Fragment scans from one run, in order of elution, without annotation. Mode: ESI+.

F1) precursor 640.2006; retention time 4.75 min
• 223.0522 — 27
• 279.1152 — 27
• 280.1187 — 28
• 336.1815 — 40
• 337.1838 — 29
• 454.1269 — 50
• 455.1296 — 55
• 509.1851 — 32
• 510.1898 — 155
• 511.1924 — 231
• 566.2520 — 88
• 567.2551 — 240
• 622.3143 — 147
• 623.3169 — 1000

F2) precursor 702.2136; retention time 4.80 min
• 223.0629 — 92
• 267.0004 — 78
• 281.0515 — 86
• 297.0826 — 61
• 341.0166 — 147
• 355.0692 — 313
• 371.1003 — 356
• 429.0902 — 277
• 445.1188 — 272
• 643.2941 — 615
• 644.2977 — 811
• 667.1859 — 94
• 685.2041 — 45
• 702.2212 — 1000

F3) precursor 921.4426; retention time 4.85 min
• 301.1416 — 181
• 643.2931 — 1000
• 921.4453 — 621

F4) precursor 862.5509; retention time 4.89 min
• 361.2731 — 20
• 363.2906 — 1000
• 385.2743 — 733
• 387.2907 — 30
• 585.4890 — 44
• 621.3173 — 17
• 644.2971 — 27
• 672.5033 — 24
• 673.5203 — 125
• 689.6559 — 30
• 802.2839 — 32
• 809.5066 — 24
• 827.5240 — 134
• 845.5346 — 351

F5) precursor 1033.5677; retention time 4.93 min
• 413.2661 — 513
• 643.2925 — 799
• 1033.5709 — 1000

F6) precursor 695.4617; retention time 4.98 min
• 59.0655 — 18
• 71.0615 — 67
• 74.0973 — 130
• 75.1013 — 37
• 502.3888 — 22
• 503.3993 — 25
• 579.5407 — 54
• 580.5370 — 1000
• 580.5803 — 23
• 608.4468 — 19
• 608.4799 — 25
• 637.4719 — 33
• 678.3934 — 78
• 678.5185 — 51

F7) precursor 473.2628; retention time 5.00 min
• 59.0634 — 133
• 147.0241 — 6
• 165.0300 — 7
• 229.0017 — 7
• 301.1476 — 7
• 361.0925 — 9
• 361.1929 — 9
• 413.2624 — 44
• 413.2799 — 15
• 414.2610 — 12
• 417.1603 — 126
• 417.2593 — 7
• 456.4026 — 8
• 473.2661 — 1000

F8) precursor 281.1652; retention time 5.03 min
• 65.0416 — 12
• 93.0363 — 10
• 94.0367 — 16
• 121.0300 — 38
• 122.0321 — 30
• 123.0335 — 33
• 127.0858 — 18
• 149.0237 — 569
• 150.0266 — 844
• 151.0283 — 1000
• 205.0884 — 29
• 206.0938 — 74
• 207.0899 — 184
• 281.1652 — 219

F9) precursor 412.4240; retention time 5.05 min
• 59.0623 — 215
• 119.0830 — 74
• 297.2780 — 98
• 301.1378 — 39
• 323.3167 — 100
• 324.3156 — 92
• 338.3341 — 55
• 353.3694 — 35
• 363.3472 — 35
• 394.4426 — 30
• 395.3065 — 52
• 395.3466 — 44
• 395.3880 — 821
• 412.4237 — 1000

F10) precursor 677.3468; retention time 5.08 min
• 59.0644 — 99
• 184.0721 — 1000
• 185.0755 — 319
• 185.0959 — 20
• 186.0758 — 162
• 579.5259 — 81
• 617.1848 — 53
• 659.5495 — 49

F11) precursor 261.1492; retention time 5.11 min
• 98.9736 — 1000
• 99.9799 — 164
• 138.0909 — 77
• 139.9996 — 934
• 140.9978 — 156
• 158.9971 — 498
• 160.0353 — 166
• 160.0469 — 416
• 261.1493 — 319

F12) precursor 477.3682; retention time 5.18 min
• 59.0613 — 1000
• 86.0731 — 377
• 123.1157 — 139
• 268.9935 — 137
• 279.1167 — 314
• 361.1020 — 459
• 417.1615 — 585
• 442.3159 — 351
• 459.4114 — 90
• 459.4538 — 269
• 460.2831 — 269
• 460.2937 — 448

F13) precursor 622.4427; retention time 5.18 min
• 119.0842 — 133
• 223.0525 — 148
• 280.1227 — 119
• 335.1851 — 121
• 336.1844 — 118
• 454.1147 — 126
• 454.1406 — 212
• 509.1914 — 306
• 510.1915 — 1000
• 527.2158 — 119
• 565.2619 — 123
• 566.2583 — 856
• 605.3245 — 167
• 605.4194 — 256

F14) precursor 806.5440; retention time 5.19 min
• 184.0724 — 98
• 262.2549 — 88
• 528.5187 — 15
• 546.5272 — 182
• 564.5327 — 16
• 621.5222 — 29
• 661.4841 — 45
• 690.4501 — 53
• 708.5803 — 527
• 726.5843 — 129
• 726.6133 — 40
• 726.6322 — 23
• 788.5417 — 59
• 806.5529 — 1000

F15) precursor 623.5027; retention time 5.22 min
• 224.0594 — 20
• 279.1215 — 17
• 494.1948 — 15
• 510.1833 — 47
• 511.1892 — 89
• 545.2686 — 23
• 550.2640 — 16
• 563.3356 — 16
• 566.2452 — 23
• 567.2605 — 84
• 567.3143 — 20
• 606.3417 — 22
• 606.4202 — 34
• 623.5010 — 1000

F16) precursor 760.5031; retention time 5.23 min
• 184.0732 — 147
• 324.2525 — 13
• 575.5038 — 1000
• 619.4659 — 34
• 700.4733 — 19
• 700.5149 — 13
• 702.5622 — 26
• 702.5833 — 11
• 760.5120 — 515

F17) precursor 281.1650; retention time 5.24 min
• 84.0912 — 16
• 121.0271 — 33
• 122.0319 — 34
• 123.0334 — 23
• 149.0235 — 518
• 150.0262 — 910
• 151.0281 — 1000
• 205.0865 — 37
• 206.0905 — 68
• 207.0924 — 189
• 239.1834 — 28
• 265.0178 — 12
• 281.1641 — 156

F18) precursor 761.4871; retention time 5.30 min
• 163.1155 — 15
• 184.0719 — 109
• 185.0784 — 11
• 203.1412 — 13
• 219.1726 — 294
• 265.2547 — 13
• 575.5002 — 127
• 576.5048 — 1000
• 632.3298 — 104
• 688.3912 — 123
• 703.5785 — 11
• 744.4333 — 14
• 744.4579 — 87
• 761.4767 — 333

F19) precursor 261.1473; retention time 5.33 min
• 54.9880 — 221
• 98.9755 — 1000
• 99.9776 — 372
• 140.0000 — 529
• 141.0063 — 619
• 158.9979 — 94
• 159.0335 — 470

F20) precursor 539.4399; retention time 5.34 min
• 59.0636 — 257
• 88.1150 — 120
• 163.1060 — 19
• 191.1199 — 15
• 252.1239 — 47
• 261.1084 — 39
• 261.1208 — 6
• 270.0986 — 12
• 270.1345 — 6
• 452.4357 — 39
• 522.4031 — 25
• 522.4205 — 141
• 539.4349 — 1000

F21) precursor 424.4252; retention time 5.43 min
• 57.0693 — 59
• 59.0633 — 923
• 83.0928 — 107
• 88.1137 — 184
• 89.0576 — 37
• 109.1041 — 41
• 239.1481 — 273
• 239.1681 — 61
• 323.2276 — 600
• 389.3269 — 155
• 407.3384 — 119
• 407.3708 — 159
• 407.3892 — 714
• 424.4254 — 1000

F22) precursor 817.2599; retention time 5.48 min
• 59.0631 — 47
• 179.1050 — 29
• 219.1754 — 199
• 220.1738 — 49
• 233.1873 — 29
• 234.1910 — 23
• 564.3452 — 26
• 576.2761 — 30
• 632.3282 — 30
• 688.3968 — 32
• 744.4479 — 35
• 782.5278 — 19
• 800.5303 — 96
• 817.2579 — 1000

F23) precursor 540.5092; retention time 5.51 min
• 59.0629 — 218
• 88.1127 — 51
• 165.0915 — 29
• 191.1069 — 33
• 211.0954 — 24
• 253.1186 — 21
• 459.3811 — 20
• 505.4026 — 28
• 505.4620 — 28
• 523.3901 — 70
• 523.4320 — 39
• 523.4571 — 25
• 523.4776 — 31
• 540.5126 — 1000

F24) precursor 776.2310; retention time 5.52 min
• 223.0638 — 48
• 266.9980 — 51
• 281.0519 — 137
• 341.0160 — 104
• 355.0697 — 289
• 371.1023 — 299
• 429.0897 — 147
• 445.1187 — 158
• 503.1100 — 117
• 519.1409 — 50
• 593.4530 — 121
• 717.4423 — 111
• 741.1984 — 129
• 776.2324 — 1000

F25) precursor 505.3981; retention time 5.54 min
• 59.0638 — 135
• 149.0248 — 9
• 470.3922 — 33
• 487.4651 — 25
• 505.3965 — 1000

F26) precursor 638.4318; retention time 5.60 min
• 88.1128 — 128
• 223.0514 — 36
• 271.2019 — 16
• 279.1137 — 28
• 335.1766 — 44
• 354.2000 — 11
• 397.0591 — 13
• 453.1230 — 59
• 509.1829 — 231
• 565.2487 — 132
• 621.3089 — 1000
• 638.4326 — 638

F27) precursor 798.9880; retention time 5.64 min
• 149.0214 — 119
• 219.1669 — 82
• 327.2823 — 178
• 339.2939 — 91
• 391.2885 — 630
• 408.4206 — 100
• 459.2472 — 317
• 613.4906 — 183
• 613.5209 — 1000
• 614.5078 — 92
• 614.5465 — 305
• 618.5463 — 92
• 618.5776 — 122
• 780.6439 — 447

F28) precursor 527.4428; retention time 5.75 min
• 59.0638 — 216
• 229.1695 — 15
• 229.1876 — 11
• 303.1148 — 56
• 338.2852 — 18
• 359.1780 — 30
• 415.2359 — 157
• 467.3990 — 16
• 469.3953 — 22
• 471.3035 — 70
• 471.3244 — 12
• 482.4195 — 22
• 492.4084 — 115
• 527.4448 — 1000

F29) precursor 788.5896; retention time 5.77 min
• 184.0730 — 49
• 265.2507 — 12
• 339.2888 — 12
• 352.2870 — 13
• 601.5142 — 11
• 602.5120 — 11
• 603.5336 — 1000
• 647.5005 — 27
• 730.5392 — 151

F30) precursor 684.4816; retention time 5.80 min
• 111.0477 — 11
• 119.0825 — 74
• 119.0897 — 91
• 133.0967 — 35
• 283.2708 — 25
• 383.2563 — 29
• 547.3828 — 70
• 643.2905 — 213
• 667.4675 — 1000
• 667.5140 — 129
• 684.4827 — 745

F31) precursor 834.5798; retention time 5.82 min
• 184.0732 — 102
• 262.2568 — 24
• 556.5588 — 15
• 574.5690 — 27
• 592.5750 — 9
• 649.5223 — 195
• 693.4957 — 12
• 703.5780 — 59
• 736.6127 — 179
• 747.4630 — 11
• 754.5809 — 9
• 754.6193 — 49
• 776.5825 — 19
• 834.5917 — 1000

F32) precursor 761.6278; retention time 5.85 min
• 184.0732 — 254
• 576.5065 — 15
• 703.5746 — 1000

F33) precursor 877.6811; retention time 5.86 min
• 184.0758 — 141
• 600.5189 — 100
• 600.5597 — 77
• 605.5349 — 69
• 692.6451 — 80
• 703.5722 — 432
• 762.6313 — 113
• 780.6330 — 105
• 789.5312 — 90
• 790.5532 — 68
• 819.5725 — 186
• 819.6075 — 83
• 860.5648 — 85
• 877.6823 — 1000

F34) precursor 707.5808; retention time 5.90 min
• 86.0977 — 16
• 125.0000 — 41
• 184.0730 — 1000
• 185.0761 — 287
• 705.2800 — 54

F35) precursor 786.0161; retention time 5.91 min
• 125.0032 — 57
• 184.0741 — 631
• 185.0758 — 196
• 186.0775 — 180
• 187.0809 — 47
• 262.0504 — 167
• 263.0523 — 169
• 264.0488 — 26
• 523.3388 — 27
• 601.5242 — 1000
• 603.5365 — 49
• 645.5139 — 41
• 661.0966 — 31
• 666.4676 — 31

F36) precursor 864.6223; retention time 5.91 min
• 184.0727 — 84
• 604.5411 — 38
• 677.5544 — 18
• 678.5428 — 28
• 678.5757 — 10
• 679.5568 — 302
• 806.5707 — 1000

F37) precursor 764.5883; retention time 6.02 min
• 184.0737 — 63
• 330.2812 — 12
• 337.2752 — 103
• 579.5258 — 39
• 623.5040 — 1000
• 706.5396 — 408

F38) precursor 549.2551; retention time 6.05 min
• 119.0857 — 16
• 159.0821 — 41
• 213.1604 — 14
• 215.1445 — 75
• 223.0471 — 101
• 271.2024 — 46
• 279.1124 — 200
• 297.1288 — 35
• 335.1823 — 57
• 343.0844 — 16
• 489.2499 — 27
• 532.3713 — 17
• 532.4250 — 22
• 549.2559 — 1000

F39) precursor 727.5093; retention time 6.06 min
• 300.2657 — 26
• 389.2625 — 35
• 449.3542 — 24
• 522.5145 — 39
• 543.5127 — 26
• 544.5059 — 523
• 586.4906 — 149
• 601.5203 — 171
• 668.4950 — 1000

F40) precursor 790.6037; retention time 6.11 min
• 184.0732 — 142
• 369.3535 — 23
• 404.3912 — 11
• 603.5325 — 58
• 604.5353 — 92
• 605.5436 — 459
• 649.5187 — 50
• 732.5541 — 1000

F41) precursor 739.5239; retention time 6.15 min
• 59.0631 — 69
• 556.5063 — 637
• 680.4991 — 1000

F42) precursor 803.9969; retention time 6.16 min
• 184.0718 — 313
• 219.1702 — 119
• 220.1777 — 105
• 413.2606 — 283
• 599.4886 — 119
• 618.5494 — 1000
• 618.5861 — 125
• 621.4771 — 257
• 621.5020 — 113
• 745.4846 — 540
• 782.5745 — 109
• 783.5645 — 172
• 784.5839 — 136
• 801.9443 — 124

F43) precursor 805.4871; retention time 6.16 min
• 184.0732 — 355
• 600.5175 — 51
• 620.5663 — 60
• 621.4826 — 152
• 622.4893 — 944
• 690.6490 — 57
• 718.5939 — 96
• 745.4701 — 141
• 746.4849 — 1000
• 782.5685 — 146

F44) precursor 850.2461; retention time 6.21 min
• 184.0746 — 71
• 281.0515 — 102
• 341.0151 — 89
• 355.0699 — 322
• 371.1014 — 174
• 429.0801 — 80
• 445.1201 — 130
• 590.5652 — 77
• 623.4980 — 217
• 651.5364 — 135
• 665.5522 — 649
• 792.5731 — 98
• 815.2270 — 92
• 850.2557 — 1000

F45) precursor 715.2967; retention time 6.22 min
• 184.0736 — 214
• 185.0726 — 72
• 313.2764 — 124
• 339.2972 — 78
• 393.2424 — 63
• 573.4923 — 294
• 573.5408 — 76
• 574.4725 — 311
• 574.4988 — 1000
• 574.5273 — 84
• 600.5091 — 936
• 697.5219 — 111
• 698.4664 — 287
• 698.4950 — 121

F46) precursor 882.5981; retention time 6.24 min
• 184.0737 — 111
• 603.6190 — 5
• 605.5513 — 252
• 782.5691 — 44
• 865.5818 — 33
• 882.5999 — 1000

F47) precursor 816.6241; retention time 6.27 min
• 184.0731 — 123
• 630.5501 — 14
• 631.5555 — 69
• 675.5377 — 12
• 758.5688 — 1000
• 816.6165 — 243

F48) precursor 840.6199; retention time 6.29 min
• 184.0728 — 24
• 354.2797 — 10
• 385.2731 — 10
• 389.3035 — 14
• 655.5636 — 287
• 699.5316 — 1000
• 782.5677 — 208

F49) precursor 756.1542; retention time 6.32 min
• 125.0011 — 70
• 184.0736 — 1000
• 185.0854 — 27
• 264.2704 — 33
• 341.3111 — 37
• 550.4882 — 52
• 558.5262 — 32
• 573.4846 — 144
• 627.5374 — 735
• 696.4662 — 53
• 697.4686 — 53
• 738.6105 — 109
• 739.5164 — 73
• 753.5955 — 55

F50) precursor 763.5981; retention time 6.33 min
• 184.0735 — 126
• 185.0767 — 24
• 186.0799 — 10
• 577.5184 — 18
• 578.5214 — 137
• 601.5628 — 13
• 622.4775 — 9
• 622.4992 — 14
• 622.5499 — 13
• 623.5041 — 35
• 720.4487 — 9
• 761.1422 — 5
• 763.6007 — 1000

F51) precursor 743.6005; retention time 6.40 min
• 184.0732 — 256
• 313.2708 — 12
• 314.2756 — 14
• 315.2788 — 13
• 599.4880 — 9
• 600.5049 — 70
• 601.5083 — 51
• 602.5172 — 379
• 628.5402 — 70
• 708.5913 — 15
• 725.5947 — 11
• 726.5144 — 24
• 726.6046 — 8
• 743.6011 — 1000

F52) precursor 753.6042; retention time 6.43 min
• 184.0764 — 44
• 264.2701 — 56
• 341.3013 — 86
• 530.5216 — 55
• 570.5240 — 708
• 573.5341 — 56
• 580.5215 — 40
• 581.5375 — 252
• 612.5009 — 104
• 627.5380 — 813
• 694.5146 — 1000
• 695.5233 — 65
• 735.5838 — 91
• 735.6218 — 71

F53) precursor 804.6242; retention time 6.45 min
• 184.0730 — 174
• 605.5494 — 713
• 619.5598 — 11
• 621.4836 — 30
• 649.5204 — 13
• 689.6489 — 14
• 745.4766 — 34
• 746.5690 — 1000
• 761.4434 — 16

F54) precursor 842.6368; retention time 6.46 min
• 184.0731 — 112
• 655.5681 — 12
• 656.5654 — 19
• 657.5711 — 100
• 701.5447 — 29
• 784.5832 — 1000
• 842.6281 — 239

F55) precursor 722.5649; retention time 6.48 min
• 184.0719 — 76
• 185.0751 — 33
• 186.0764 — 25
• 285.2418 — 55
• 286.2443 — 71
• 287.2505 — 44
• 313.2755 — 80
• 314.2729 — 79
• 315.2778 — 52
• 523.4766 — 47
• 524.4810 — 110
• 525.4758 — 274
• 543.4942 — 68
• 722.5598 — 1000

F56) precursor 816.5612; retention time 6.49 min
• 184.0729 — 62
• 631.5648 — 632
• 675.5334 — 790
• 758.5680 — 90
• 816.5656 — 1000

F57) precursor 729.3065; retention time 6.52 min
• 184.0744 — 489
• 264.2628 — 126
• 265.2733 — 295
• 266.2726 — 126
• 311.2536 — 151
• 339.2968 — 197
• 548.5251 — 241
• 548.5747 — 60
• 549.5347 — 419
• 549.5671 — 177
• 566.5372 — 190
• 567.5475 — 1000
• 603.5167 — 126
• 603.5427 — 84

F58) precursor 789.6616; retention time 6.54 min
• 184.0735 — 239
• 185.0749 — 13
• 603.5350 — 98
• 604.5358 — 1000
• 605.5505 — 239
• 648.5067 — 16
• 649.5185 — 14
• 730.4827 — 20
• 731.6058 — 958

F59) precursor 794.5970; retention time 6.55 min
• 184.0725 — 149
• 185.0756 — 34
• 186.0784 — 9
• 605.5543 — 18
• 607.5607 — 19
• 608.5627 — 15
• 609.5591 — 26
• 611.4968 — 10
• 651.5280 — 13
• 652.5402 — 18
• 653.5386 — 160
• 735.5736 — 91
• 736.5742 — 493
• 794.5932 — 1000

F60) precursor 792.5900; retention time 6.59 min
• 184.0736 — 247
• 365.3058 — 19
• 605.5483 — 40
• 606.5530 — 57
• 607.5576 — 270
• 651.5347 — 306
• 734.5691 — 877
• 790.0505 — 9
• 792.5842 — 1000

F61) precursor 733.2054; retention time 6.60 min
• 86.0978 — 14
• 125.0004 — 32
• 184.0730 — 1000
• 185.0757 — 211
• 186.0768 — 59
• 591.5160 — 19
• 592.5255 — 26
• 592.5477 — 10
• 714.6135 — 15
• 715.5935 — 27

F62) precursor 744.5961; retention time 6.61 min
• 184.0732 — 239
• 236.2367 — 17
• 252.2681 — 34
• 264.2690 — 183
• 282.2783 — 24
• 300.2897 — 19
• 534.5235 — 77
• 546.5245 — 369
• 548.5419 — 47
• 564.5349 — 422
• 582.5412 — 56
• 603.5261 — 80
• 726.5872 — 863
• 744.5902 — 1000

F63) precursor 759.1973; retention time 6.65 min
• 86.0974 — 14
• 125.0012 — 20
• 184.0724 — 1000
• 185.0767 — 139
• 186.0773 — 34
• 605.5493 — 65
• 697.4829 — 17
• 723.5037 — 24
• 734.5722 — 92
• 735.5756 — 83
• 756.5565 — 95
• 757.5692 — 118

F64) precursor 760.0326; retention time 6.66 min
• 86.0975 — 38
• 124.9997 — 93
• 166.0623 — 21
• 184.0726 — 1000
• 184.8549 — 21
• 184.9616 — 50
• 185.1666 — 21
• 478.3264 — 26
• 496.3390 — 74
• 504.3442 — 35
• 522.3531 — 29
• 577.5180 — 34
• 758.1583 — 208

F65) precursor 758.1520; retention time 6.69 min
• 125.0002 — 22
• 184.0735 — 1000
• 185.0752 — 59
• 339.2915 — 21
• 480.3072 — 12
• 726.5525 — 18
• 733.6161 — 11
• 734.5565 — 15
• 740.6268 — 17
• 755.6019 — 19
• 756.5469 — 12

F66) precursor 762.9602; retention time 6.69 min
• 86.0974 — 28
• 124.9999 — 64
• 166.0634 — 11
• 184.0728 — 1000
• 185.0758 — 480
• 186.0774 — 235
• 497.3430 — 13
• 498.3422 — 12
• 760.1547 — 75

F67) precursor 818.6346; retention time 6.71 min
• 184.0729 — 136
• 633.5743 — 22
• 677.5490 — 105
• 760.5848 — 1000

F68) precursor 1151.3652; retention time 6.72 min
• 184.0720 — 65
• 599.5016 — 19
• 723.4951 — 76
• 724.4987 — 11
• 760.5845 — 712
• 761.5675 — 24
• 761.6005 — 44
• 782.5628 — 1000
• 783.5662 — 92
• 1151.3541 — 332

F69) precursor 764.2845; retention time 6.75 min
• 184.0733 — 1000
• 185.0755 — 473
• 186.0780 — 392
• 187.0802 — 94
• 623.5081 — 144
• 762.1589 — 39

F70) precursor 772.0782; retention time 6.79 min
• 184.0729 — 707
• 262.2529 — 161
• 313.2738 — 152
• 573.5387 — 246
• 575.5031 — 182
• 591.5521 — 336
• 592.5588 — 147
• 628.5378 — 126
• 630.5472 — 408
• 729.4854 — 267
• 753.6080 — 1000
• 754.6089 — 319
• 760.5868 — 425
• 761.5828 — 479

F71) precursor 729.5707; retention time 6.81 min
• 264.2684 — 193
• 265.2720 — 145
• 339.2856 — 48
• 340.2911 — 73
• 341.2954 — 66
• 342.2987 — 28
• 389.2654 — 36
• 390.2677 — 37
• 531.5337 — 115
• 548.5395 — 81
• 549.5439 — 411
• 567.5548 — 60
• 588.5338 — 64
• 711.5970 — 1000

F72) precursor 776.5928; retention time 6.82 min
• 292.3006 — 28
• 305.2838 — 16
• 356.2944 — 12
• 387.2908 — 1000
• 388.2616 — 109
• 389.3033 — 235
• 390.2770 — 446
• 464.3122 — 17
• 510.2962 — 67
• 512.3107 — 17
• 577.5205 — 15
• 591.5662 — 91
• 635.5400 — 468
• 758.5503 — 43

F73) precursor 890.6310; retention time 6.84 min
• 262.2522 — 41
• 264.2686 — 80
• 587.5403 — 53
• 612.6086 — 104
• 614.6216 — 26
• 630.6180 — 205
• 648.6255 — 45
• 705.5787 — 26
• 787.4585 — 27
• 792.6727 — 1000
• 810.6805 — 318
• 830.4993 — 80
• 872.6089 — 33
• 890.6247 — 561

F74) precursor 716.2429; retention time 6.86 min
• 184.0707 — 97
• 184.0799 — 36
• 385.0033 — 70
• 575.5065 — 1000
• 577.5230 — 129
• 601.4967 — 66
• 601.5349 — 231
• 609.2478 — 66
• 699.4827 — 24

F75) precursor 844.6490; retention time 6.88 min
• 184.0728 — 111
• 659.5945 — 57
• 703.5654 — 181
• 761.5886 — 13
• 786.6004 — 1000

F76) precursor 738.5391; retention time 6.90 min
• 203.1777 — 9
• 262.2551 — 16
• 263.2581 — 20
• 269.2248 — 9
• 280.3005 — 10
• 349.2768 — 9
• 361.2716 — 195
• 378.2773 — 107
• 484.2776 — 22
• 558.5514 — 17
• 597.5251 — 77
• 623.5147 — 13
• 736.2410 — 10
• 738.5432 — 1000

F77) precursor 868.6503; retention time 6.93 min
• 184.0735 — 97
• 683.5965 — 412
• 727.5667 — 26
• 810.6022 — 1000

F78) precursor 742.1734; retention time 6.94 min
• 184.0721 — 120
• 264.2704 — 54
• 341.3055 — 61
• 363.2959 — 63
• 421.2614 — 93
• 561.5497 — 79
• 562.5536 — 224
• 580.5674 — 51
• 601.5124 — 1000
• 627.5338 — 694
• 683.5013 — 252
• 724.6022 — 560
• 725.4969 — 299
• 725.5380 — 86

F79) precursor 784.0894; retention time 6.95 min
• 146.9793 — 37
• 184.0721 — 1000
• 185.0777 — 83
• 578.5214 — 90
• 600.5035 — 91
• 601.5121 — 31
• 628.5294 — 40
• 642.5510 — 39
• 642.5754 — 45
• 724.4926 — 167
• 725.4922 — 62
• 765.6339 — 95
• 766.6283 — 49
• 782.0739 — 41

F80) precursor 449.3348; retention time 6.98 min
• 59.0639 — 1000

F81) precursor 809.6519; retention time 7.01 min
• 184.0729 — 248
• 604.5325 — 8
• 626.5198 — 23
• 750.5107 — 30
• 791.6487 — 12
• 809.6451 — 1000

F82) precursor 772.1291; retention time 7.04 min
• 184.0731 — 583
• 185.0757 — 93
• 574.5648 — 31
• 592.5633 — 574
• 603.5335 — 41
• 610.5761 — 910
• 627.5316 — 35
• 629.5477 — 158
• 630.5499 — 832
• 631.5515 — 1000
• 746.5990 — 32
• 747.6252 — 34
• 754.6155 — 50
• 769.5865 — 42

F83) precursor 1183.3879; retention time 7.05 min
• 289.1519 — 83
• 937.1100 — 83
• 993.6541 — 69
• 1050.1927 — 95
• 1087.3320 — 77
• 1087.6740 — 111
• 1120.3638 — 336
• 1120.6976 — 445
• 1123.7266 — 67
• 1139.7050 — 71
• 1173.2592 — 108
• 1177.7135 — 115
• 1178.0468 — 141
• 1183.3844 — 1000

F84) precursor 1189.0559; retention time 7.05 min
• 289.1522 — 73
• 937.1053 — 85
• 993.6442 — 67
• 1050.1899 — 78
• 1087.3372 — 63
• 1087.6742 — 80
• 1120.3583 — 181
• 1120.6967 — 324
• 1173.2588 — 101
• 1177.7263 — 66
• 1178.0442 — 87
• 1183.3870 — 680
• 1183.7196 — 1000
• 1189.0588 — 64

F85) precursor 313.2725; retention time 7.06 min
• 57.0724 — 16
• 57.0775 — 11
• 91.0549 — 156
• 97.1041 — 14
• 103.0777 — 10
• 109.1052 — 17
• 137.1354 — 12
• 149.0244 — 287
• 205.0891 — 72
• 239.0712 — 19
• 239.2368 — 27
• 257.2517 — 43
• 295.2068 — 28
• 313.2747 — 1000

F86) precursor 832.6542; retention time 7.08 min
• 184.0735 — 150
• 649.5156 — 32
• 747.6226 — 11
• 773.5110 — 23
• 774.5988 — 1000

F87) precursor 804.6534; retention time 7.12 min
• 184.0729 — 120
• 619.5662 — 17
• 703.5439 — 27
• 746.6055 — 1000
• 804.6550 — 245

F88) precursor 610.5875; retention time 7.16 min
• 59.0632 — 129
• 252.2672 — 74
• 264.2670 — 335
• 282.2801 — 44
• 313.2627 — 10
• 328.3125 — 13
• 338.2804 — 10
• 534.5198 — 26
• 562.5529 — 83
• 574.5561 — 222
• 575.5016 — 44
• 592.5640 — 692
• 593.5042 — 15
• 610.5871 — 1000

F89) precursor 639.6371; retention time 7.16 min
• 88.1128 — 1000
• 224.0520 — 177
• 264.2728 — 108
• 283.2705 — 323
• 311.3105 — 104
• 453.1295 — 157
• 510.1806 — 421
• 510.2628 — 100
• 534.5244 — 473
• 566.2338 — 140
• 566.2909 — 140
• 622.3011 — 986
• 622.3350 — 478
• 622.4106 — 258

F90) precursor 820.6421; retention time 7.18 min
• 184.0728 — 161
• 635.5880 — 13
• 679.5632 — 64
• 762.5999 — 1000
• 820.6318 — 547

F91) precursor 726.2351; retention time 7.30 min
• 335.2718 — 74
• 337.2735 — 199
• 339.2892 — 1000
• 364.2648 — 46
• 388.2583 — 457
• 390.2702 — 102
• 392.2936 — 49
• 462.2856 — 57
• 563.5438 — 46
• 585.5157 — 378
• 683.4884 — 109
• 683.5344 — 40
• 691.5246 — 41
• 708.5746 — 41

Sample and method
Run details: run type: pooled QC
Dataset: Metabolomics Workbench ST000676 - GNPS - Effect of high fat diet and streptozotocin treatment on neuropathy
